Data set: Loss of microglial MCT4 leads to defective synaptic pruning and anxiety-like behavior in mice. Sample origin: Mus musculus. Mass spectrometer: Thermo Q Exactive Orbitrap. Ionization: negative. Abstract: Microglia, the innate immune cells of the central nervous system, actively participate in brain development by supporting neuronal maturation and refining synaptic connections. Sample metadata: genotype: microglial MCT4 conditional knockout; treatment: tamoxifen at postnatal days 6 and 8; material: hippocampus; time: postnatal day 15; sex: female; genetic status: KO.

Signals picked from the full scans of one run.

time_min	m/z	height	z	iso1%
2.32	297.047	1.0e5	-	-
2.32	121.028	2.9e4	-	-
2.32	299.259	1.9e4	-	-
2.32	180.033	1.4e4	-	-
2.33	367.224	5.2e3	-	-
2.33	539.326	3.8e3	-	-
2.35	179.056	4.5e3	-	-
2.35	393.296	4.1e3	-	-
2.36	100.998	7.6e4	-	-
2.36	69.008	7.3e4	-	-
2.36	94.003	6.2e4	-	-
2.36	80.000	5.8e4	-	-
2.36	102.008	4.5e4	-	-
2.36	103.016	4.1e4	-	-
2.36	107.011	4.0e4	-	-
2.36	89.013	3.8e4	-	-
2.36	109.003	3.2e4	-	-
2.36	121.998	2.8e4	-	-
2.36	160.025	1.8e4	-	-
2.36	79.029	1.8e4	-	-
2.36	131.011	1.7e4	-	-
2.36	82.016	1.3e4	-	-
2.36	75.007	1.3e4	-	-
2.36	99.990	1.2e4	-	-
2.36	128.024	1.0e4	-	-
2.36	100.002	6.7e3	-	-
2.36	216.052	6.1e3	-	-
2.36	193.072	5.4e3	-	-
2.36	238.084	4.8e3	-	-
2.36	160.070	4.1e3	-	-
2.37	225.185	4.5e4	1	17
2.37	99.007	6.2e3	-	-
2.37	844.606	4.3e3	-	-
2.38	405.304	1.4e4	-	-
2.38	242.985	7.1e3	-	-
2.38	219.175	6.0e3	-	-
2.38	157.086	5.5e3	-	-
2.38	203.093	4.7e3	-	-
2.38	331.140	4.5e3	-	-
2.38	598.370	4.5e3	-	-
2.39	521.219	1.0e4	-	-
2.39	116.923	9.0e3	-	-
2.39	481.301	6.5e3	-	-
2.39	240.100	5.2e3	-	-
2.39	239.059	6.2e4	-	-
2.39	301.217	4.6e4	-	-
2.39	165.040	2.2e4	-	-
2.39	378.292	1.9e4	-	-
2.39	470.286	6.9e3	-	-
2.39	761.495	6.5e3	-	-
2.39	456.271	4.6e3	-	-
2.39	612.330	4.3e3	-	-
2.39	495.317	3.7e3	-	-
2.40	527.253	9.1e3	-	-
2.40	531.247	5.8e3	-	-
2.40	374.281	4.8e3	-	-
2.41	407.265	9.2e4	1	24
2.41	255.233	4.8e4	-	-
2.41	121.028	4.2e4	-	-
2.41	387.293	3.7e4	1	26
2.41	524.278	3.3e4	1	29
2.41	363.184	1.3e4	-	-
2.41	451.291	1.1e4	-	-
2.41	347.262	1.0e4	-	-
2.41	779.516	8.7e3	1	62
2.41	161.912	8.0e3	-	-
2.41	255.087	7.5e3	-	-
2.41	125.899	6.6e3	-	-
2.41	241.072	5.8e3	-	-
2.41	611.543	4.5e3	-	-
2.42	470.260	5.3e4	1	26
2.42	281.248	4.6e4	-	-
2.42	769.502	3.8e4	1	40
2.42	124.006	3.5e4	-	-
2.42	297.243	3.2e4	-	-
2.42	469.283	2.1e4	-	-
2.42	361.278	2.1e4	-	-
2.42	789.507	1.9e4	1	40
2.42	795.517	1.9e4	1	53
2.42	441.262	1.9e4	-	-
2.42	465.306	1.8e4	-	-
2.42	97.328	1.6e4	-	-
2.42	701.540	1.4e4	1	40
2.42	525.201	1.4e4	1	53
2.42	534.353	1.4e4	-	-
2.42	426.186	1.1e4	-	-
2.42	807.517	1.0e4	-	-
2.42	450.296	9.6e3	-	-
2.42	73.028	7.8e3	-	-
2.42	379.243	7.5e3	-	-
2.42	229.108	7.0e3	-	-
2.42	447.236	6.8e3	-	-
2.42	169.086	6.7e3	-	-
2.42	547.421	6.5e3	-	-
2.42	273.134	6.4e3	-	-
2.42	539.325	6.0e3	-	-
2.42	509.260	5.4e3	-	-
2.42	84.019	5.3e3	-	-
2.42	114.018	5.1e3	-	-
2.42	125.059	4.8e3	-	-
